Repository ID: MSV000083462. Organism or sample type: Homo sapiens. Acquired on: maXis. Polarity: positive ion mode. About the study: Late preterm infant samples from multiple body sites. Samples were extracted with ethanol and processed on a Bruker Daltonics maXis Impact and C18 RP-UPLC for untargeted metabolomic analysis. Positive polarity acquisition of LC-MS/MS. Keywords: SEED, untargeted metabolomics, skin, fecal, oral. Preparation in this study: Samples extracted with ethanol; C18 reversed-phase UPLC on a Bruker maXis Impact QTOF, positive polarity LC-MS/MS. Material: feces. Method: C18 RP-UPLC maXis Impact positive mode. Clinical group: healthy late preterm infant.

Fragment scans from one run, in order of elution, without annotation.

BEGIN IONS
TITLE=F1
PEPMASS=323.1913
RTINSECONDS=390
211.0689 4
156.9857 13
155.0069 10
149.0574 3
138.9768 4
138.0008 3
136.9968 100
109.0029 9
98.9828 4
END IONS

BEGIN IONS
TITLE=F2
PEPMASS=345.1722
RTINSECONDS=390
345.1734 26
291.0915 8
289.1130 12
235.0285 7
233.0480 7
164.0761 15
163.0717 100
106.0351 11
105.0313 97
95.0484 4
END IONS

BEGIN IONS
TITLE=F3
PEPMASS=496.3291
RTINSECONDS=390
496.3293 18
478.3189 4
313.2665 5
258.1048 3
185.0726 6
184.0692 100
124.9970 7
104.1047 25
86.0948 5
END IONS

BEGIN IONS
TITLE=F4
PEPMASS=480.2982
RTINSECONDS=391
477.3039 3
340.2870 4
339.2804 12
310.2914 3
309.2916 30
308.2879 100
306.2723 2
END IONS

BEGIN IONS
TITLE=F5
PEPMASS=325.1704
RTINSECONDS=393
263.2486 9
259.1178 6
215.0174 26
213.0491 7
197.0078 15
163.0737 9
160.9893 6
157.0971 7
156.9856 100
155.0073 8
149.0584 8
138.9763 51
136.9973 16
131.0811 8
121.0985 8
119.0817 7
110.9814 17
105.0304 17
98.9818 37
95.0843 8
93.0682 11
81.0692 7
END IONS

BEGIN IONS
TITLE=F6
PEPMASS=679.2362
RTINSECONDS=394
367.1341 2
366.1316 14
365.1279 64
353.1917 3
339.1038 2
338.1002 19
337.2264 3
337.0971 100
335.2101 3
335.1842 4
END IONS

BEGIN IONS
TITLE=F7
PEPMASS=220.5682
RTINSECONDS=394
216.0206 9
215.0184 100
198.0103 4
197.0079 85
178.9971 43
168.9917 15
160.9873 30
154.9750 4
150.9804 10
105.0314 91
95.0468 14
77.0376 16
END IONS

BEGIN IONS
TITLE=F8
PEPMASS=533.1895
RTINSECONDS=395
531.3525 3
522.1377 3
521.1354 12
507.1211 2
505.1316 6
504.1292 30
503.1267 97
400.1061 2
399.1027 11
363.1230 10
362.1197 72
359.0718 5
341.0627 3
216.0204 2
215.0182 14
197.0079 8
178.9971 5
164.0750 8
163.0716 75
160.9881 2
106.0346 7
105.0311 100
END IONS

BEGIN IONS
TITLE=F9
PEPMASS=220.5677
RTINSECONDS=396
216.0226 4
215.0181 100
198.0113 6
197.0079 84
179.9991 7
178.9976 38
168.9902 8
160.9858 16
150.9817 11
148.9823 4
116.9996 6
106.0341 7
105.0314 92
95.0474 13
77.0379 9
56.9650 3
END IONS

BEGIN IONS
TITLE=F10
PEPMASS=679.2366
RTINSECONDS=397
676.8911 3
676.3897 4
366.1319 15
365.1275 64
339.1019 2
338.1006 20
337.0973 100
335.2117 6
END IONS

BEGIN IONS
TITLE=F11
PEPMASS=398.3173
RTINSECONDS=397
398.3170 99
340.2475 5
339.2469 34
329.1964 3
237.2149 6
219.2055 4
215.0159 3
193.1899 4
177.0838 3
145.0990 3
144.0991 15
139.1097 3
135.1129 4
123.1153 5
121.1000 4
109.0987 5
105.0300 4
97.1001 4
95.0834 4
86.0315 8
85.0264 100
81.0689 4
END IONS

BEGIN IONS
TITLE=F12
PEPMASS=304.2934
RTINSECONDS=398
304.2932 76
259.1640 4
213.2348 19
212.2327 93
189.1539 4
145.0997 5
133.0981 8
131.0790 6
119.0826 7
117.0674 4
92.0549 5
91.0523 100
END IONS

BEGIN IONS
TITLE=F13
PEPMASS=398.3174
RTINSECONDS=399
398.3180 95
340.2498 4
339.2468 23
269.1660 3
237.2154 7
219.2058 6
163.1459 3
149.1309 5
144.0988 25
137.1278 3
135.1167 6
129.0771 2
123.1144 3
121.0978 4
107.0833 3
105.0312 4
103.0375 2
97.0995 3
93.0687 2
86.0308 2
85.0272 100
83.0847 3
END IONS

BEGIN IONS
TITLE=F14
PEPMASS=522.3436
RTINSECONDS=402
522.3435 21
504.3330 4
339.2813 5
258.1042 2
185.0730 7
184.0692 100
124.9971 5
114.0890 3
104.1048 22
86.0949 5
END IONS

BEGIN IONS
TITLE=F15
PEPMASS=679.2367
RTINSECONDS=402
367.1342 3
366.1302 22
365.1279 100
355.2086 4
338.1013 8
337.1985 8
337.0972 40
336.2153 2
335.2125 12
END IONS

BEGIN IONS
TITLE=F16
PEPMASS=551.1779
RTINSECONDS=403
333.0886 3
193.0816 7
163.0715 6
150.0599 11
149.0563 100
105.0309 13
END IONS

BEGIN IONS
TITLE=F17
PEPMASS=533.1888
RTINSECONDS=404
522.1404 11
521.1365 33
505.1317 6
504.1302 27
503.1263 80
400.1060 11
399.1023 47
381.0928 13
363.1229 10
362.1196 84
359.0727 4
301.1028 30
295.0793 3
240.0850 4
215.0176 12
197.0074 8
178.9982 5
164.0752 12
163.0718 100
149.0561 7
106.0345 7
105.0311 90
END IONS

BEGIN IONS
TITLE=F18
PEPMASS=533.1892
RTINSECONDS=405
522.1395 8
521.1367 26
505.1325 5
504.1299 24
503.1269 77
400.1069 12
399.1023 49
381.0928 13
363.1233 9
362.1198 70
359.0717 3
301.1030 28
295.0788 3
240.0863 4
215.0181 13
197.0083 8
178.9980 5
164.0750 11
163.0718 100
149.0563 8
106.0345 8
105.0312 86
END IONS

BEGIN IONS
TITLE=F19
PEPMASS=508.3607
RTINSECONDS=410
508.3623 57
506.3451 19
504.1260 7
503.1228 20
399.0991 16
362.1172 28
340.2848 10
339.2798 48
301.1008 9
240.0906 8
185.0710 7
184.0681 96
181.0193 5
163.0708 27
155.0061 7
124.9958 24
105.1064 5
105.0299 21
104.1040 100
98.9819 6
95.0837 4
86.0933 11
END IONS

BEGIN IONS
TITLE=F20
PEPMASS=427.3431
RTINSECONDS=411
427.3409 4
425.3335 16
424.3289 11
337.1974 5
215.0168 4
205.1149 15
203.0994 5
191.1011 10
177.0851 11
175.1057 5
166.0888 10
165.0855 100
163.1074 6
149.0910 11
144.0958 4
137.0897 7
123.1109 5
121.0968 4
105.0302 4
95.0820 5
85.0261 22
69.0678 4
END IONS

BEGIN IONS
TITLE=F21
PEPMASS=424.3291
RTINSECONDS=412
424.3290 100
355.2051 15
338.1983 8
337.1949 43
215.0158 13
205.1173 12
191.0982 8
180.9846 18
165.0859 65
152.9895 8
149.0918 11
147.1122 10
144.0973 21
133.0973 8
121.0980 11
119.0823 8
109.0972 9
97.0983 9
95.0828 11
93.0672 8
85.0258 91
83.0839 9
END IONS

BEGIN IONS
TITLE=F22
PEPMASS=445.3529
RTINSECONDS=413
443.2780 18
427.3438 16
419.1635 16
401.1542 23
277.0866 8
231.1300 17
205.1160 19
203.1350 8
203.1021 9
191.0985 11
177.0853 14
166.0887 13
165.0863 100
163.0690 7
161.1279 7
149.1271 7
149.0905 16
149.0553 8
147.1113 7
109.0971 10
105.0666 8
81.0652 7
END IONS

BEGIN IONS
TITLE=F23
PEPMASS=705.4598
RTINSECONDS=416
703.4332 29
702.9312 52
702.4285 78
495.2671 13
451.2381 18
407.2128 17
365.1436 15
291.2379 42
247.2107 58
221.1433 13
177.1157 50
166.0940 16
165.0943 19
155.1025 13
147.0834 15
144.0801 21
133.0886 100
124.0840 18
121.0671 33
102.0702 18
89.0616 58
87.0461 12
END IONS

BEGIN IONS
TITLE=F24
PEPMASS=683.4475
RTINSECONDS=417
681.4200 31
680.9182 62
680.4160 89
495.2664 13
451.2390 18
407.2134 15
291.2375 41
248.2144 13
247.2106 61
221.1431 12
177.1158 52
166.0942 18
165.0945 22
155.1029 12
147.0835 20
144.0800 19
133.0886 100
124.0832 24
121.0671 40
102.0700 21
89.0616 48
87.0463 14
END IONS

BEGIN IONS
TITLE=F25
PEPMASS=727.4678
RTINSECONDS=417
725.9504 13
725.4493 34
724.9453 64
724.4418 75
495.2663 12
451.2394 18
407.2125 17
291.2377 46
247.2105 57
221.1441 12
188.1071 13
177.1157 52
166.0936 21
165.0941 18
155.1027 13
147.0839 13
144.0798 23
133.0885 100
124.0832 17
121.0671 27
102.0699 15
89.0618 46
END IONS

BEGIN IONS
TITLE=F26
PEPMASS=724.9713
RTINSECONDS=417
495.2651 13
451.2386 17
407.2126 17
292.2411 12
291.2376 48
248.2147 11
247.2104 56
221.1431 15
188.1073 13
177.1158 47
166.0936 22
165.0945 20
155.1033 11
147.0827 15
144.0806 20
133.0885 100
131.0734 9
124.0836 16
121.0669 26
102.0697 13
89.0615 52
87.0455 10
END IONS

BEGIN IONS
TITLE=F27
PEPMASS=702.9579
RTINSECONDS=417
495.2673 12
451.2406 16
407.2118 17
292.2419 10
291.2379 44
248.2140 11
247.2106 59
221.1424 13
188.1072 11
177.1156 46
166.0945 18
165.0940 17
155.1022 10
149.0992 9
147.0836 16
144.0804 17
133.0887 100
131.0735 9
124.0836 16
121.0669 29
102.0698 13
89.0616 53
END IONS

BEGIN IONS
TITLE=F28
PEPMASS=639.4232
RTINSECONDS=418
637.8936 10
637.3954 35
636.8931 66
636.3908 100
495.2695 9
451.2405 15
407.2161 12
291.2400 30
247.2122 54
177.1164 39
166.0953 13
165.0950 21
155.1036 10
147.0844 17
144.0811 14
133.0891 86
124.0840 18
121.0680 36
102.0707 16
89.0623 47
87.0466 9
85.1035 10
END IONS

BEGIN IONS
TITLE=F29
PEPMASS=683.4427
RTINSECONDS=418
681.9261 12
681.4233 32
680.9203 69
680.4192 100
495.2705 11
451.2404 17
407.2144 16
291.2393 38
247.2119 56
221.1438 10
177.1173 43
166.0947 16
165.0950 16
155.1036 11
147.0842 14
144.0814 21
133.0893 87
124.0845 17
121.0679 31
102.0706 13
89.0623 51
87.0464 11
END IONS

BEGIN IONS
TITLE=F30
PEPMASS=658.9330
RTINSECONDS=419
495.2684 15
451.2416 23
407.2146 19
291.2392 48
248.2150 13
247.2121 69
221.1437 13
188.1082 14
177.1169 54
166.0951 21
165.0954 27
155.1030 11
149.0994 12
147.0844 19
144.0807 29
133.0894 100
124.0845 18
121.0679 40
102.0703 16
89.0622 57
87.0466 16
85.1039 12
END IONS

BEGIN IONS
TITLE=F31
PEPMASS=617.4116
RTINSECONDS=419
615.8846 10
615.3808 36
614.8793 73
614.3777 100
540.0203 23
495.2670 10
451.2409 16
407.2146 14
291.2391 25
248.2143 9
247.2119 49
177.1170 33
166.0956 11
165.0952 17
147.0834 15
144.0808 17
133.0893 77
124.0842 15
121.0676 33
102.0706 15
89.0624 41
85.1036 9
END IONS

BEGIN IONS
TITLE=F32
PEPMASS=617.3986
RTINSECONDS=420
615.8813 8
615.3796 31
614.8793 76
614.3778 100
540.0192 24
495.2693 12
478.0008 10
451.2407 17
407.2141 14
291.2390 25
248.2153 9
247.2118 44
177.1165 31
166.0951 12
165.0957 14
147.0844 15
144.0808 16
133.0892 70
124.0837 14
121.0675 31
102.0702 15
89.0620 38
END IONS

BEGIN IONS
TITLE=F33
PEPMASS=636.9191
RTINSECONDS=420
633.4306 9
495.2685 15
451.2416 22
407.2129 20
363.1870 10
291.2391 43
248.2158 11
247.2117 61
221.1441 13
188.1078 14
177.1169 48
166.0949 24
165.0953 19
149.1004 13
147.0838 21
144.0811 25
133.0891 100
124.0846 16
121.0679 39
102.0703 15
89.0622 55
85.1039 10
END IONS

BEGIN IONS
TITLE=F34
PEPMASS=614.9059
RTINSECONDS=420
495.2685 14
451.2420 23
441.3461 15
407.2133 20
319.2326 33
291.2395 37
248.2140 13
247.2112 64
221.1431 14
188.1084 14
177.1166 46
166.0940 22
165.0950 20
149.1000 14
147.0838 19
144.0806 25
133.0893 100
124.0841 14
121.0676 45
102.0699 13
89.0621 61
85.1043 13
END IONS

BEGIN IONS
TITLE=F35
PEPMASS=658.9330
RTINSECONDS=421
495.2672 14
451.2408 19
407.2152 19
365.1453 40
291.2393 41
248.2137 10
247.2113 57
221.1445 14
188.1078 13
177.1163 48
166.0951 21
165.0946 20
163.1147 9
149.0994 10
147.0836 16
144.0808 33
133.0890 100
124.0832 14
121.0680 35
102.0702 9
89.0617 57
87.0471 11
END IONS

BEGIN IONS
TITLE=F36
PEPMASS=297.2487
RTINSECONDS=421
279.2402 5
170.1301 8
169.1261 100
155.1465 25
153.1305 4
149.1371 4
137.1356 5
135.1196 17
127.1147 7
121.1032 6
119.0884 4
109.1038 22
107.0885 10
96.0903 4
95.0877 35
93.0725 9
91.0579 6
83.0882 4
83.0508 5
81.0721 29
79.0567 6
67.0563 6
END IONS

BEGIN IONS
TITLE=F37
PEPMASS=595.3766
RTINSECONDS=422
595.3708 100
593.3672 7
592.8638 11
592.3621 17
451.2402 3
407.2119 3
291.2368 5
247.2110 8
221.1438 2
188.1072 2
177.1158 7
166.0942 2
165.0944 2
149.0992 2
147.0840 3
144.0806 4
133.0888 13
124.0837 3
121.0675 6
102.0701 2
89.0618 7
85.1030 2
END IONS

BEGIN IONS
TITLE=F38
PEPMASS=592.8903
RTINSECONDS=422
590.4117 13
589.4056 17
495.2678 15
451.2403 25
407.2141 23
291.2383 35
247.2111 58
188.1082 16
177.1160 49
166.0940 20
165.0943 21
149.0994 18
147.0831 22
144.0814 27
135.0839 12
133.0884 100
124.0836 14
121.0674 50
102.0697 19
89.0619 67
87.0468 12
85.1034 12
END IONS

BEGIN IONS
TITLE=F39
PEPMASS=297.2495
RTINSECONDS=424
251.2424 15
184.1457 9
183.1423 100
169.1628 30
169.1279 8
153.1312 12
151.1515 3
141.1312 6
135.1200 10
123.1194 4
121.1036 9
113.0620 4
109.1035 16
107.0881 9
97.1040 3
95.0879 28
93.0722 9
83.0883 4
81.0724 15
79.0572 4
71.0887 4
67.0564 4
END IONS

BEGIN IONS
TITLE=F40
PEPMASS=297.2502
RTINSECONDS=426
251.2437 25
184.1457 11
183.1434 83
169.1635 33
154.1341 9
153.1315 100
149.1354 12
145.1047 10
135.1203 45
121.1041 28
111.0837 10
109.1040 33
107.0889 39
97.0675 18
95.0877 49
93.0721 36
83.0878 26
83.0520 11
81.0723 32
79.0562 15
69.0724 15
67.0560 11
END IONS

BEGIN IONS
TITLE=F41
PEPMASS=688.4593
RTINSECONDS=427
688.4500 100
686.9473 1
686.4478 4
685.9438 7
685.4453 12
377.2244 2
333.1967 4
289.1707 2
221.1437 2
188.1084 2
177.1168 8
166.0947 4
155.1035 1
146.0980 1
144.0809 4
133.0894 15
124.0838 1
117.0941 2
102.0708 2
89.0622 9
87.0468 1
85.1045 1
END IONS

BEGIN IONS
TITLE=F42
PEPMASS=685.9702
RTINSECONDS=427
684.4547 47
683.9302 5
683.4510 100
377.2238 6
333.1963 9
289.1684 5
221.1436 7
188.1085 5
177.1166 25
169.1995 4
166.0947 8
155.1029 3
146.0983 3
144.0811 11
134.0928 4
133.0896 46
124.0838 4
117.0938 4
102.0708 4
89.0626 26
87.0467 3
85.1039 3
END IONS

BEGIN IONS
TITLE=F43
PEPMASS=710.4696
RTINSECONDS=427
710.4636 100
708.5143 13
707.9565 6
707.5106 28
707.4602 12
377.2246 3
365.1461 4
333.1967 4
289.1691 3
261.2285 3
221.1436 3
210.1202 2
188.1088 3
177.1168 9
166.0950 5
144.0813 7
133.0896 17
124.0841 2
117.0944 2
102.0705 3
89.0616 11
85.1043 2
END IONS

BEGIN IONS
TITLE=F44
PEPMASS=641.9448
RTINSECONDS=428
640.4307 40
639.9023 5
639.4273 100
377.2258 9
333.1981 14
289.1703 7
221.1453 9
188.1101 5
177.1174 31
169.2011 4
166.0958 11
155.1044 4
146.0985 4
144.0815 14
134.0941 4
133.0900 56
124.0844 7
117.0954 5
102.0706 6
89.0626 37
87.0469 5
85.1042 5
END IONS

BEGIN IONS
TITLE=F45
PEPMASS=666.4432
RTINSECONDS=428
666.4387 100
664.9304 1
664.4891 9
664.4368 4
663.9322 8
663.4850 20
663.4319 13
377.2265 2
333.1996 4
289.1700 2
261.2295 1
221.1452 2
188.1100 2
184.0789 2
177.1173 7
166.0955 4
144.0815 4
133.0896 13
124.0849 2
102.0708 1
89.0625 9
85.1034 1
END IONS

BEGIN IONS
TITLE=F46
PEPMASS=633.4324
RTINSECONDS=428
633.4377 30
630.4045 14
608.8801 9
608.3802 13
377.2249 17
375.2100 8
371.2247 10
337.1164 27
333.1987 28
291.2403 18
289.1707 17
247.2129 17
221.1454 12
177.1177 59
166.0959 15
144.0815 22
133.0898 100
124.0842 8
117.0947 11
102.0713 10
89.0626 67
85.1039 9
END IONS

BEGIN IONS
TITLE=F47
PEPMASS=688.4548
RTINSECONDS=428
688.4517 100
686.4513 5
685.9442 9
685.4476 14
377.2266 3
333.1991 4
305.2570 2
289.1723 3
261.2298 3
221.1447 4
188.1095 3
177.1178 10
169.2009 1
166.0949 4
144.0809 5
133.0900 18
124.0842 2
121.0683 2
117.0944 2
102.0712 1
89.0625 12
85.1039 2
END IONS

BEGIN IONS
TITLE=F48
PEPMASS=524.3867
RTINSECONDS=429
524.3876 24
522.3293 3
521.3231 4
506.3768 5
341.3164 5
258.1189 3
185.0821 7
184.0789 100
133.0901 3
125.0039 4
104.1102 24
86.0990 5
END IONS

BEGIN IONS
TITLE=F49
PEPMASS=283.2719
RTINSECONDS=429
247.2501 23
177.1699 32
163.1528 44
153.1327 38
149.1369 84
139.1163 43
135.1214 100
125.0998 39
121.1050 88
111.1201 25
111.0840 33
109.1048 43
107.0888 93
97.1041 64
97.0679 51
95.0884 85
93.0728 78
83.0884 88
83.0519 24
81.0729 57
79.0573 28
69.0729 46
END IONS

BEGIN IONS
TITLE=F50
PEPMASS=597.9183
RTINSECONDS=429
596.4037 37
595.3987 100
377.2267 10
333.1975 15
297.2527 10
283.2721 59
279.2396 15
265.2603 47
247.2494 25
233.0867 12
221.1449 9
203.0762 10
191.1122 10
177.1172 34
177.0975 24
166.0953 12
163.0803 12
144.0816 20
137.0637 22
133.0902 69
102.0707 11
89.0627 46
END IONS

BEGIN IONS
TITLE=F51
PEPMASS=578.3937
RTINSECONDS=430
576.8814 8
576.4340 41
576.3771 25
575.8759 52
575.4304 100
575.3758 87
377.2264 10
333.1984 16
289.1703 8
221.1454 7
177.1178 31
166.0958 9
163.0802 22
149.0641 18
144.0819 18
133.0898 54
124.0849 10
105.0368 6
102.0708 9
89.0626 41
85.1047 6
80.0580 5
END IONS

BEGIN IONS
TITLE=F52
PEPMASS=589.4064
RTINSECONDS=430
589.4106 45
587.3876 8
586.3956 14
585.8936 14
564.3534 10
419.2372 7
377.2264 16
375.2110 9
333.1999 34
291.2393 12
289.1707 17
247.2132 12
221.1449 11
177.1178 50
166.0965 9
144.0817 20
133.0898 100
124.0847 9
102.0713 8
89.0628 74
87.0467 10
85.1028 9
END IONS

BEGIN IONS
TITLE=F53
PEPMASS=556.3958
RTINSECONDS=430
554.8633 10
554.3643 33
553.8622 80
553.3608 100
377.2281 9
375.2103 5
333.1982 19
289.1711 10
251.0876 5
221.1446 9
177.1177 36
166.0952 11
144.0819 19
134.0935 6
133.0901 77
124.0844 10
102.0707 13
89.0626 58
87.0479 5
85.1037 8
80.0578 6
73.0307 5
END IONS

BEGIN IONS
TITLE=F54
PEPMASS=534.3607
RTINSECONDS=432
534.3552 100
532.4057 35
532.3535 9
531.8472 15
531.4026 70
531.3467 24
419.2394 1
377.2256 3
333.1996 4
289.1712 2
221.1457 2
177.1173 6
166.0949 2
144.0812 4
133.0902 13
124.0846 2
102.0699 2
89.0628 10
80.0578 2
END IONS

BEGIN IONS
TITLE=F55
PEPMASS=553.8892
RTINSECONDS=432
552.3753 33
551.3721 100
377.2260 7
375.2085 4
333.1974 13
289.1705 11
221.1446 11
188.1096 5
177.1175 37
169.2014 4
166.0961 12
155.1046 5
146.0991 5
144.0814 15
134.0934 6
133.0899 74
124.0849 8
102.0709 6
89.0627 56
87.0465 4
85.1043 7
71.0884 4
END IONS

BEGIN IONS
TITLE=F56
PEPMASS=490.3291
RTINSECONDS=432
490.3263 54
488.3781 45
488.3300 8
487.8185 14
487.3741 100
487.3200 25
333.1968 2
251.0862 3
177.1179 5
133.0894 10
89.0624 10
END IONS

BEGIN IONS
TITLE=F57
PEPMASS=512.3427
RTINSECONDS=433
512.3403 100
510.8349 2
510.3344 8
509.8331 19
509.3321 27
487.3182 2
377.2218 2
333.1977 4
289.1712 2
277.1016 2
251.0869 2
221.1441 3
188.1098 2
178.1210 2
177.1170 10
166.0953 2
149.0646 2
144.0816 4
133.0898 20
102.0710 3
89.0625 16
85.1036 2
END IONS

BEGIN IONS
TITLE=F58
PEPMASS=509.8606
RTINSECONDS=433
508.3466 34
507.3430 100
487.3189 4
419.2365 5
377.2231 11
333.1975 12
289.1737 9
251.0861 6
221.1458 10
178.1225 6
177.1172 34
166.0969 5
144.0812 11
134.0920 5
133.0899 61
124.0849 7
102.0707 7
89.0626 53
87.0478 6
85.1041 12
73.0317 9
END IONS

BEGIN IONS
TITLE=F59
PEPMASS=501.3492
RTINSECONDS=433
501.3545 100
499.3441 11
498.8319 11
498.3395 26
497.8342 13
485.3602 6
451.2149 7
433.2040 11
421.2559 6
419.2389 7
377.2274 9
375.2081 7
333.1980 19
289.1705 13
251.0888 7
177.1175 21
144.0820 5
133.0901 37
121.0677 5
102.0697 9
89.0627 40
85.1033 7
END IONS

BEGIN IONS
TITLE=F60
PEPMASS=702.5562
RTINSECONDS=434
702.5565 43
686.5336 9
685.5289 25
503.3194 8
315.2990 9
309.1992 4
271.2702 5
265.1719 5
221.1441 12
177.1170 48
175.1024 4
134.0928 6
133.0896 100
131.0731 5
127.1511 8
117.0943 8
113.1350 7
99.1200 6
89.0627 51
87.0467 5
85.1043 12
71.0885 6
END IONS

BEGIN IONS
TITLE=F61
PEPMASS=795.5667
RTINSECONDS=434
795.5682 100
793.5479 1
792.6134 1
133.0895 1
89.0623 1
END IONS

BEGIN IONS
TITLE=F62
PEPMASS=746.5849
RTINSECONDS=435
746.5834 61
730.5609 10
729.5573 26
547.3445 8
315.2980 8
271.2703 10
265.1725 5
227.2420 5
221.1444 16
183.2146 7
177.1171 57
175.1019 5
134.0927 7
133.0899 100
131.0750 7
127.1517 9
117.0935 7
113.1355 7
99.1193 4
89.0621 43
87.0469 5
85.1040 10
END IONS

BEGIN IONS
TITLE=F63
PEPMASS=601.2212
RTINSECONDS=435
601.2220 100
599.4979 2
599.3731 6
598.5044 2
480.1871 3
479.1804 15
382.1096 5
381.1060 30
261.2291 2
261.1198 2
234.0882 2
233.0847 25
221.1451 3
178.1198 2
177.1172 8
163.0803 2
147.0853 2
134.0935 2
133.0906 14
121.0681 3
89.0621 8
85.1045 3
END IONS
